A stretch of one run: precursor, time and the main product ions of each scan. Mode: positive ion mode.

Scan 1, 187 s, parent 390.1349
Product m/z	rel_int
86.0728	8.7
91.0291	3.4
98.0694	2.2
105.0399	5.7
117.0265	6.1
118.0536	2.3
120.0484	20.5
129.0375	3.0
130.0303	6.3
131.0388	4.0
132.0446	47.9
133.0474	6.1
143.0463	2.5
144.0366	2.3
146.0587	4.2
159.0601	4.2
171.0738	2.4
188.0929	94.8
189.0966	11.7
217.1154	5.4
231.0849	5.2
245.0991	22.8
246.0984	2.6
273.0871	37.2
274.0880	3.7
277.0800	100.0
278.0839	9.2
390.1340	60.8

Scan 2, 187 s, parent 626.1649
Product m/z	rel_int
116.0387	16.0
160.0067	16.0
178.0130	57.8
179.0146	6.6
183.0997	30.8
184.1018	3.1
187.9950	14.0
206.0008	51.4
207.0042	4.9
211.0876	32.2
212.0910	4.4
229.0931	6.0
255.0529	3.7
273.0612	100.0
274.0636	12.1
301.0488	40.6
302.0519	4.9
326.1203	43.8
327.1224	10.5
398.0765	41.5
399.0791	7.8
483.1434	2.6
511.1304	8.6
512.1393	3.6

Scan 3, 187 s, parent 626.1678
Product m/z	rel_int
116.0395	17.7
160.0087	15.2
178.0141	66.2
179.0179	5.4
183.1011	39.5
184.1048	4.8
187.9967	12.6
206.0019	51.4
207.0059	5.8
211.0887	57.1
212.0920	6.6
217.0155	2.8
229.0951	6.5
255.0561	3.2
273.0634	100.0
274.0659	16.2
301.0511	52.7
302.0555	8.6
326.1226	71.5
327.1241	10.0
398.0790	64.3
399.0822	13.5
483.1482	4.4
511.1348	12.5
512.1366	3.4

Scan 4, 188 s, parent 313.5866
Product m/z	rel_int
86.0745	15.0
116.0395	88.8
117.0422	3.2
132.0194	8.0
160.0094	13.9
161.0119	2.8
162.0223	2.1
178.0141	100.0
179.0149	6.8
183.1030	6.5
186.0513	5.8
187.9962	10.1
205.0185	4.6
206.0021	47.2
207.0043	4.7
231.0307	4.0
255.0561	2.5
273.0626	90.2
274.0650	11.5
301.0512	56.0
302.0540	5.5

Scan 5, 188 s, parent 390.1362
Product m/z	rel_int
84.0583	6.1
103.0276	5.1
105.0403	5.3
116.0361	4.4
118.0339	4.3
120.0500	19.9
125.0324	6.3
130.0308	11.5
132.0456	46.7
133.0530	7.3
159.0544	5.8
188.0940	80.2
189.0961	16.0
211.0857	6.4
217.9926	4.5
230.0924	4.5
231.0939	13.6
243.0905	5.0
244.0701	7.0
245.0999	36.7
246.1042	6.9
258.0461	4.5
273.0869	49.4
274.0947	7.0
277.0840	100.0
278.0760	9.8
311.1144	5.5
390.1375	48.7

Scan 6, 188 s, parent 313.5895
Product m/z	rel_int
86.0737	24.7
116.0404	75.8
117.0452	4.2
132.0227	4.0
133.0052	2.0
160.0081	14.2
161.0145	2.2
178.0149	75.0
179.0166	7.3
183.1013	8.5
187.9973	9.9
205.0208	3.3
206.0032	50.1
207.0089	2.6
217.0137	3.3
255.0564	2.5
273.0652	100.0
274.0667	12.7
301.0532	57.7
302.0547	8.1

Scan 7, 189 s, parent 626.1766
Product m/z	rel_int
86.0753	2.2
116.0411	19.3
160.0102	10.2
178.0168	45.5
179.0194	5.9
183.1038	38.4
184.1078	3.1
187.9994	11.7
206.0044	35.2
207.0081	4.3
211.0921	87.3
212.0962	8.4
229.0974	9.1
273.0677	89.5
274.0710	12.8
301.0556	77.3
302.0593	9.5
326.1269	100.0
327.1308	15.7
328.1345	2.4
398.0854	87.0
399.0885	17.3
483.1544	4.6
511.1417	20.2
512.1436	5.0
626.1700	2.1

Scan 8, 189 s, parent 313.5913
Product m/z	rel_int
86.0740	16.7
103.0283	2.6
116.0411	54.2
117.0432	2.1
120.0494	4.3
132.0232	3.9
133.0080	2.5
135.0536	3.2
160.0105	20.1
178.0174	64.2
179.0215	8.3
183.1046	7.8
186.0517	3.7
187.9981	8.6
205.0207	7.9
206.0050	55.6
207.0103	6.9
217.0190	4.6
229.0984	2.2
231.0316	3.3
255.0522	4.5
273.0662	100.0
274.0638	10.0
301.0573	47.2
302.0527	2.5

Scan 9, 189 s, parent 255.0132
Product m/z	rel_int
128.0184	3.5
130.0387	2.5
140.0174	2.9
153.0180	2.9
154.0251	43.1
155.0228	5.1
168.0010	2.5
179.0163	6.3
180.0200	5.9
181.0306	89.9
182.0132	7.0
182.0365	6.1
208.9653	2.1
209.0186	32.9
227.0249	100.0
228.0288	12.0
237.0070	15.8
255.0140	94.2

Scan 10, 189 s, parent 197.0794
Product m/z	rel_int
98.0368	15.0
99.0535	10.6
100.0458	3.8
126.0602	8.8
149.0699	9.4
154.0285	5.0
169.0649	6.6
169.0949	11.2
185.0813	4.7
197.0764	100.0

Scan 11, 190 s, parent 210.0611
Product m/z	rel_int
80.0299	12.6
86.0749	29.2
98.0462	19.9
106.0477	23.8
114.0685	13.2
122.8966	16.6
122.9977	15.2
131.9446	19.2
133.0403	13.2
136.0759	21.2
138.0482	11.9
146.0248	15.2
151.0522	11.9
153.0650	11.9
153.0806	11.3
154.0273	17.2
164.0683	80.1
165.0539	9.9
166.0137	9.3
167.0802	23.8
181.0144	11.9
181.0312	11.9
182.0379	15.2
182.0712	100.0
183.1003	13.9
191.1114	14.6
197.9441	13.2
199.0151	9.9

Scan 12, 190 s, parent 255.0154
Product m/z	rel_int
127.0239	1.5
128.0161	1.5
146.0267	1.4
154.0281	15.0
155.0168	1.6
179.0190	2.1
181.0317	35.1
182.0355	7.2
209.0211	15.1
227.0267	70.3
228.0299	6.7
237.0082	8.0
255.0153	100.0

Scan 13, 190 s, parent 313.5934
Product m/z	rel_int
86.0740	19.4
116.0173	3.6
116.0418	100.0
149.0265	5.1
149.0977	3.4
160.0124	12.5
169.0312	5.6
178.0177	52.2
179.0215	4.7
185.0216	2.9
186.0561	8.0
188.0025	7.4
194.0451	3.0
196.0196	3.0
205.9457	3.7
206.0075	16.8
217.0192	7.8
232.0464	3.2
255.0620	4.6
257.3140	3.4
268.0738	3.0
268.1025	4.1
273.0699	98.2
274.0757	12.4
277.1470	4.1
301.0551	51.7
302.0565	3.0
302.0869	4.5

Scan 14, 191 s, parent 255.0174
Product m/z	rel_int
102.0669	2.0
109.0818	2.9
117.0470	2.0
128.0182	2.6
135.0829	3.1
137.0601	2.8
145.0280	2.0
146.0503	4.8
153.0068	2.0
154.0266	10.9
155.0191	2.9
158.0726	2.0
159.0109	2.4
159.0838	1.8
178.9824	1.8
180.0156	4.7
181.0331	53.3
182.0267	5.9
195.0394	2.1
209.0238	23.8
210.0220	6.1
227.0290	55.5
227.9633	2.3
228.0339	8.4
237.0121	19.8
238.0148	4.9
239.0140	1.8
255.0162	100.0

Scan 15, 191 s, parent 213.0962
Product m/z	rel_int
84.9380	5.2
85.0362	5.5
88.9338	8.0
111.0167	5.9
143.0509	5.5
155.1181	4.8
167.0346	8.2
182.9898	7.3
184.1055	2.7
185.0252	4.8
185.1246	3.6
196.0493	4.3
213.0963	100.0

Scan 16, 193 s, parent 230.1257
Product m/z	rel_int
86.0781	100.0
87.0833	7.9
99.0586	46.7
118.0580	6.4
125.0390	4.1
132.0706	93.9
142.9384	6.7
153.0390	6.4
167.0331	7.0
169.0359	5.2
174.0501	6.1
181.0593	17.8
184.0744	5.8
184.1329	19.2
185.9255	8.5
212.0652	5.5
212.1291	5.2
212.9755	7.0
214.0645	6.1
217.0050	4.7
221.0239	7.0

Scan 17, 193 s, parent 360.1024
Product m/z	rel_int
103.0155	18.7
124.0509	11.6
129.0390	11.9
142.0407	16.1
155.0348	18.4
156.0484	27.4
167.0343	16.5
168.0444	28.1
170.0501	14.5
181.0500	14.8
184.0387	18.4
184.0772	14.2
198.0482	13.5
202.0217	11.3
202.0801	30.3
206.0570	24.5
224.0923	17.1
232.0291	10.6
245.0756	17.7
254.0998	10.6
258.0966	37.7
270.0864	100.0
282.0872	58.4
296.1000	15.5
300.0957	63.2
314.1053	44.2
342.0970	32.3
360.1040	80.7

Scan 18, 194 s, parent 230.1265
Product m/z	rel_int
82.0245	3.2
86.0777	75.7
87.0776	4.7
99.0589	15.7
132.0724	100.0
133.0744	5.5
181.0524	4.0
182.0661	2.9
184.1292	8.3
185.1355	4.6
192.0599	3.2
202.9929	2.1
209.1367	3.3
212.0571	2.4
212.1172	3.4
214.0362	2.3
230.1233	8.3

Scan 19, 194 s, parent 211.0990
Product m/z	rel_int
86.0767	28.3
94.0421	3.7
98.0390	3.2
114.0704	3.2
135.0913	2.9
137.0450	4.5
138.0989	11.5
139.0995	5.7
140.0160	2.4
145.9838	3.2
149.9051	4.5
154.0358	4.7
161.9756	5.7
183.0490	2.1
183.1082	4.5
184.1320	4.7
192.0935	2.9
193.0859	2.6
196.0097	5.3
200.0074	3.6
211.0999	100.0

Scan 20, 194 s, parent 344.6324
Product m/z	rel_int
96.0600	19.1
105.0145	29.4
108.0340	26.5
109.0430	19.8
120.0445	19.1
130.0215	70.6
148.0424	22.8
151.0784	19.8
153.0685	77.2
156.0464	22.8
157.0771	21.3
168.0358	26.5
172.0815	22.1
179.0771	42.7
181.0292	38.2
194.1333	30.2
196.0928	31.6
209.1035	46.3
216.0766	21.3
221.1049	54.4
221.1270	78.7
227.0554	29.4
232.0695	31.6
244.0762	83.8
249.1069	100.0
281.0680	20.6
294.0691	27.2
343.1311	20.6

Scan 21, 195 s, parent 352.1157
Product m/z	rel_int
95.0655	6.6
116.0458	6.8
121.0489	5.9
122.0262	6.1
123.0295	16.6
126.0619	15.0
132.0367	6.1
136.0465	8.0
139.0259	6.4
179.0798	100.0
179.1421	8.6
180.0855	15.7
194.0425	6.4
207.1059	6.1
210.0487	7.3
212.0523	11.4
213.0617	6.8
221.0788	9.8
235.0599	86.1
256.0242	21.1
263.0908	10.9
278.1230	6.4
279.1328	7.3
284.0081	11.4
328.0773	7.7
336.0640	9.8
350.1158	6.1
352.1150	51.1

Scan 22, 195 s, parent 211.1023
Product m/z	rel_int
85.0480	3.4
86.0796	23.4
98.0394	12.6
110.0807	3.8
114.0687	2.2
136.0752	2.0
138.1010	6.8
140.1119	3.4
148.0473	3.6
149.0276	2.8
153.0173	2.0
153.0393	2.9
154.0445	7.7
165.0628	3.5
167.0844	3.2
183.1133	10.1
183.9998	2.1
188.0536	2.0
193.0349	2.1
193.0574	2.5
196.9324	1.8
204.0483	1.9
211.1022	100.0

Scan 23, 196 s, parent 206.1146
Product m/z	rel_int
85.0470	1.9
105.0498	59.6
106.0548	3.4
115.0920	5.6
115.9311	3.0
122.0729	52.2
136.0792	3.9
137.0892	3.2
141.0423	2.5
148.0261	4.4
151.0569	2.8
163.0903	2.2
178.0800	3.7
191.0179	3.4
204.0479	5.0
206.1152	100.0

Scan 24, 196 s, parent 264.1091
Product m/z	rel_int
99.0612	9.4
107.0298	2.6
120.0340	2.4
120.0575	100.0
121.0587	3.8
166.0542	69.0
167.0567	10.2
218.1111	3.3
249.7252	2.8
250.0732	2.2

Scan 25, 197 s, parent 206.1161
Product m/z	rel_int
79.0333	4.2
102.0689	6.4
103.0339	6.4
105.0237	6.8
105.0491	100.0
106.0523	18.1
122.0745	65.2
123.0783	4.2
132.0535	7.0
162.0610	2.4
163.0299	3.8
166.8172	4.6
170.0332	4.2
187.0580	5.2
203.0157	3.2
206.1158	91.6

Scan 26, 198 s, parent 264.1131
Product m/z	rel_int
99.0609	10.8
103.0343	3.4
120.0248	2.5
120.0593	100.0
121.0592	4.6
131.0253	2.3
149.0308	3.6
166.0566	93.4
167.0593	8.3
180.9911	2.2
218.1192	6.0
245.7406	2.5
248.0094	2.5

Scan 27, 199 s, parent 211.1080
Product m/z	rel_int
86.0805	11.3
98.0447	3.5
114.0739	3.2
119.0089	4.2
127.0671	3.0
135.0547	3.0
145.9729	2.9
150.0986	4.2
154.0483	7.4
155.0529	2.7
155.1258	3.2
166.0932	7.6
169.9203	3.3
183.1190	11.7
184.1232	3.0
193.0450	2.9
211.1090	100.0

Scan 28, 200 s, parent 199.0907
Product m/z	rel_int
82.0508	0.8
85.0282	0.9
91.0416	1.8
96.0317	1.0
98.0078	1.4
110.9569	1.1
121.0555	3.9
124.0822	1.0
128.0386	2.2
130.0469	0.9
139.0511	1.8
139.0726	1.4
142.0387	0.8
147.0013	0.9
151.9524	0.8
152.0835	2.9
155.0197	1.2
158.0757	1.1
167.0504	0.9
167.0670	1.0
168.0507	1.0
170.0683	1.1
170.1131	1.3
176.9445	1.1
177.9504	0.9
183.0640	4.2
184.0709	2.0
199.0910	100.0

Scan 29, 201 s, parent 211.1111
Product m/z	rel_int
86.0834	22.7
98.0440	8.0
110.9513	3.9
115.0338	6.4
125.9423	5.5
127.0620	4.8
138.1030	6.7
143.9724	4.6
149.0390	5.5
151.0389	4.6
153.0423	6.4
154.0458	10.3
155.0569	6.0
155.1318	4.6
167.0242	5.3
168.0432	3.2
169.0444	9.4
171.0490	4.8
182.1033	4.6
183.1227	18.1
185.1461	5.5
188.0345	7.3
193.0424	4.4
194.0881	5.3
197.0505	6.2
197.9548	5.5
206.0000	5.7
211.1117	100.0

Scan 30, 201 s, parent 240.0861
Product m/z	rel_int
84.0297	8.2
96.0319	11.2
100.0211	8.2
105.0180	8.6
105.0527	8.6
110.0356	17.9
115.0395	4.5
120.0583	8.2
123.9887	12.7
132.0031	14.6
132.1658	6.3
141.1028	5.2
152.0822	22.0
153.0928	5.6
175.9921	12.7
184.8976	7.8
192.0328	6.3
198.0780	100.0
221.1968	9.3

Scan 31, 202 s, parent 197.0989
Product m/z	rel_int
81.0562	5.5
98.0461	28.4
115.9412	5.9
130.0222	6.6
130.0554	5.2
136.0806	6.1
143.9038	4.8
145.0656	5.2
153.0434	4.1
154.0536	11.6
169.0765	2.5
169.1068	21.8
170.1089	4.3
197.1002	100.0

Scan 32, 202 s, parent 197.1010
Product m/z	rel_int
110.0408	5.1
121.0605	3.4
133.0819	4.4
139.0623	2.9
140.9274	5.5
142.1041	2.9
152.0261	3.8
153.0409	4.1
154.0520	6.2
154.9452	3.9
158.0590	3.4
162.0229	3.6
169.0045	2.6
169.1091	14.5
180.0742	5.1
181.0547	3.4
183.0705	3.4
184.0453	5.5
185.0469	3.4
197.1008	100.0

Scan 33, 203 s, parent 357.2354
Product m/z	rel_int
78.0233	5.3
95.0731	4.1
97.0325	5.3
97.0623	4.5
112.0788	7.3
113.0561	4.8
115.0403	4.0
116.0558	7.5
131.0537	4.5
141.0466	5.5
145.0458	7.5
150.0032	4.5
158.0372	5.6
158.0683	9.9
159.0803	4.8
165.0220	4.1
175.0932	10.1
194.0669	7.6
201.0610	5.3
235.0341	5.5
254.0901	6.8
256.0665	5.5
297.1290	4.6
312.1258	5.0
316.0214	4.6
340.1930	10.8
343.1258	5.0
357.2353	100.0

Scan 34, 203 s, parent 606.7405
Product m/z	rel_int
86.0842	8.2
120.0650	7.9
127.0690	5.3
133.0431	7.0
136.0577	58.0
137.0591	9.0
154.1041	16.5
155.0614	9.6
183.1228	7.3
195.0883	5.6
213.0568	10.2
217.1069	10.9
227.0674	7.0
230.0841	100.0
231.0852	9.3
245.0984	6.3
252.1005	8.8
281.1485	7.8
337.1774	26.3
338.1770	6.8
344.1359	34.0
365.1708	18.9
366.1713	9.9
472.1811	6.2
583.2422	23.1
584.2543	9.5
594.2487	14.4
595.2407	6.6

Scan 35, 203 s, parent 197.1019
Product m/z	rel_int
84.0304	3.4
98.0462	4.7
112.9217	10.5
118.9007	7.3
154.0539	9.2
169.1086	7.9
197.1028	100.0

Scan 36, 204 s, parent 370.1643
Product m/z	rel_int
86.0856	11.6
132.0405	3.3
132.0852	6.4
134.0261	2.3
160.0327	10.3
178.0383	45.5
179.0409	4.8
183.1261	12.0
184.1264	2.8
186.0736	2.3
188.0232	6.6
205.0460	3.2
206.0293	31.8
211.1179	8.2
212.1158	2.5
217.0499	2.1
229.1255	84.5
230.1282	6.7
242.1057	5.2
255.0920	4.8
273.0986	100.0
274.1000	10.3
275.1029	4.3
301.0926	72.7
302.0950	18.2
368.1880	2.2

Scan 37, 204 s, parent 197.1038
Product m/z	rel_int
91.0370	8.2
100.0608	13.3
108.0534	9.6
121.0604	4.8
124.0963	11.9
151.0458	6.5
154.0394	4.2
154.0612	10.4
158.0764	5.6
169.1123	12.4
180.0787	5.1
197.1017	100.0

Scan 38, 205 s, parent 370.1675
Product m/z	rel_int
86.0849	11.4
132.0890	5.2
158.0640	2.0
160.0301	10.8
162.0543	2.1
178.0389	52.6
179.0442	5.0
183.1271	17.8
188.0245	3.1
206.0328	34.4
211.0381	2.4
211.1201	2.0
229.1284	72.1
230.1335	9.1
255.0906	2.2
259.1163	3.2
273.1018	100.0
273.1498	2.5
274.1051	17.2
301.0297	4.3
301.0941	59.4
302.0919	8.9
304.9916	2.2
308.1538	2.1

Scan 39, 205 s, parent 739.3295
Product m/z	rel_int
160.0330	11.9
178.0397	33.2
179.0414	4.7
183.1255	10.9
188.0228	5.4
206.0315	29.7
207.0355	6.7
211.1168	11.2
227.0763	3.0
229.1277	100.0
230.1314	14.0
255.0920	3.7
264.1067	3.2
273.1021	84.2
274.1026	11.6
301.0931	36.0
302.0939	7.5
330.1718	3.2
336.1505	4.5
344.1343	4.6
398.1364	45.3
399.1376	9.0
439.2372	32.0
440.2502	7.7
455.2086	3.0
511.2103	24.9
512.2032	7.7
739.3340	4.2

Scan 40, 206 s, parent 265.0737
Product m/z	rel_int
99.0648	5.9
120.0657	12.0
121.0814	8.6
129.0415	2.9
160.0860	6.4
166.0663	10.5
167.0064	5.6
167.0397	3.2
168.0279	6.1
193.0530	2.9
197.9613	6.1
201.0499	5.6
206.0316	5.4
210.0615	3.2
235.0808	4.7
241.0482	10.3
252.8996	5.4
254.0815	5.6
265.0717	100.0

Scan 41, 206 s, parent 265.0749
Product m/z	rel_int
100.9534	2.6
107.0723	3.1
116.0571	5.0
122.0423	4.3
136.0615	2.9
142.0454	5.0
145.0198	3.8
149.0516	3.3
152.0762	3.1
153.0275	4.3
156.9753	4.1
163.0709	4.1
166.0652	5.5
196.0390	6.0
197.1238	4.5
200.9343	3.4
201.0643	3.8
204.1231	3.4
210.0916	9.1
234.0968	8.1
240.0711	3.1
240.8875	2.7
246.0774	3.4
265.0752	100.0

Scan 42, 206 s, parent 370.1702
Product m/z	rel_int
86.0876	10.6
125.0544	6.7
130.0540	11.8
132.0866	10.1
137.9407	8.0
146.0812	7.7
153.0707	8.2
157.9951	8.2
178.0395	81.2
179.0298	6.7
183.1319	21.7
188.0257	13.0
193.1047	7.7
206.0345	34.2
207.0396	7.5
215.1003	7.7
220.0783	7.0
229.1281	34.0
231.0597	7.7
231.9758	7.0
241.1310	6.7
259.1179	10.6
273.1060	100.0
273.1685	10.6
274.1110	11.3
301.0990	74.0
317.0766	7.0
323.1532	8.0

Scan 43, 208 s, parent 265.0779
Product m/z	rel_int
96.0322	65.8
118.0537	60.6
135.0673	57.9
140.9723	39.5
157.0849	50.0
166.0671	28.9
174.1679	57.9
194.0730	76.3
202.0932	71.1
230.9874	44.8
241.0844	52.7
261.0275	100.0
263.0318	57.9

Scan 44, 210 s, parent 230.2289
Product m/z	rel_int
91.0453	8.8
98.0525	10.9
116.9239	8.4
128.0480	6.6
146.0641	7.5
155.0522	9.1
169.9900	6.2
181.0605	3.4
187.0123	5.0
230.2294	100.0

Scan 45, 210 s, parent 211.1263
Product m/z	rel_int
76.0247	5.8
84.9547	5.2
86.0886	31.8
97.0587	5.0
98.0514	15.8
99.0456	4.8
114.0814	9.3
121.0527	3.5
124.0889	5.4
129.9225	3.9
138.1091	5.4
150.1181	4.3
154.0626	9.9
155.0587	3.9
155.0774	3.9
168.0565	2.8
182.0656	3.9
182.1314	3.9
183.1317	20.8
192.0221	6.9
192.0419	5.9
193.0601	6.5
211.1280	100.0

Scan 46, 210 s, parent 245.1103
Product m/z	rel_int
84.9313	5.6
86.0926	8.3
91.0427	3.6
109.0911	10.8
113.0476	5.6
120.0714	17.2
130.0521	11.4
132.0550	9.7
132.0962	14.2
133.0672	12.2
134.0824	5.6
135.1054	10.6
151.0593	5.8
153.0519	6.9
154.0595	18.3
178.0235	4.7
184.1042	5.8
202.9586	7.5
208.0630	8.1
217.1132	8.9
219.0968	4.7
226.0164	6.7
233.1110	7.5
239.9530	6.9
241.8835	7.5
242.1252	9.7
245.1106	100.0

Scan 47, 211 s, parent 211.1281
Product m/z	rel_int
84.0643	4.7
84.9427	3.7
86.0879	15.7
96.0718	4.7
98.0461	3.5
114.0806	8.9
132.9741	4.5
138.0689	4.9
138.1178	22.5
143.9842	5.8
148.0872	4.7
154.0620	8.2
155.0723	10.3
166.1078	5.6
168.0656	6.4
168.9286	7.4
169.0887	4.7
171.0671	3.5
174.9799	4.1
175.1326	6.6
183.1409	13.6
184.1361	4.1
195.0948	6.8
211.1273	100.0

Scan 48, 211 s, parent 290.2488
Product m/z	rel_int
86.0510	2.0
94.0531	1.6
109.0697	2.2
110.0590	2.7
113.0515	1.5
118.0768	2.3
120.0735	2.2
122.0715	4.1
146.0405	1.6
156.9988	1.7
157.0637	1.9
177.0910	1.7
180.1331	1.9
183.1016	1.6
195.0976	1.5
200.0088	2.4
223.1438	1.5
242.1163	1.9
242.2342	10.7
243.2402	2.1
244.9651	2.3
258.0754	2.3
272.2375	3.3
274.1216	1.7
276.8690	2.1
288.1076	3.3
288.1579	3.4
290.2473	100.0

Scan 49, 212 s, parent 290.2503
Product m/z	rel_int
88.0701	9.5
110.0627	7.8
116.0640	6.3
122.0696	6.7
129.9721	5.2
131.0519	4.1
178.1214	8.6
179.1273	4.5
181.1193	4.8
185.1220	6.9
193.0522	5.2
209.0716	4.8
222.1047	6.9
223.1424	4.8
228.0699	6.7
231.1018	5.8
233.0982	6.3
242.1526	4.8
242.2348	16.0
243.2356	4.3
246.0345	5.2
251.1383	8.6
255.0954	4.3
259.0096	4.5
266.8954	4.3
272.1301	4.1
288.1499	10.2
290.2529	100.0

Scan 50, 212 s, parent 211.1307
Product m/z	rel_int
84.9548	3.8
86.0909	24.2
87.0890	5.3
98.0534	11.5
114.0867	10.4
119.0781	6.2
137.0634	4.0
138.1303	3.4
139.0308	4.9
146.9818	3.8
147.0792	4.2
154.0631	5.7
156.0760	6.0
163.1146	4.5
168.0576	4.5
183.1367	11.9
184.1403	4.0
185.0562	5.9
190.9476	4.9
194.1033	4.0
198.0930	3.8
204.1469	3.4
211.1318	100.0

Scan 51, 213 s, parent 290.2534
Product m/z	rel_int
83.0582	9.3
88.0707	26.2
110.0636	10.6
112.0470	8.0
135.0459	9.3
146.1002	6.6
159.0506	19.6
170.9602	6.0
177.0464	10.0
178.0750	8.3
178.1223	8.0
187.0899	8.3
194.9898	10.6
201.0044	6.3
203.0676	8.0
205.0769	6.6
223.1433	13.6
224.1517	7.6
242.2364	32.2
243.2282	7.6
245.1203	7.0
257.0953	7.6
265.0815	6.6
267.1328	6.6
272.3015	9.6
280.0977	9.0
288.2362	25.2
290.2553	100.0

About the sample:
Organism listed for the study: Escherichia coli
MS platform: maXis 4G
Extract: solid-phase extraction, methanol eluate
Material: culture supernatant
Medium: tryptic soy broth
Dataset: AMG Bloom Attack
MassIVE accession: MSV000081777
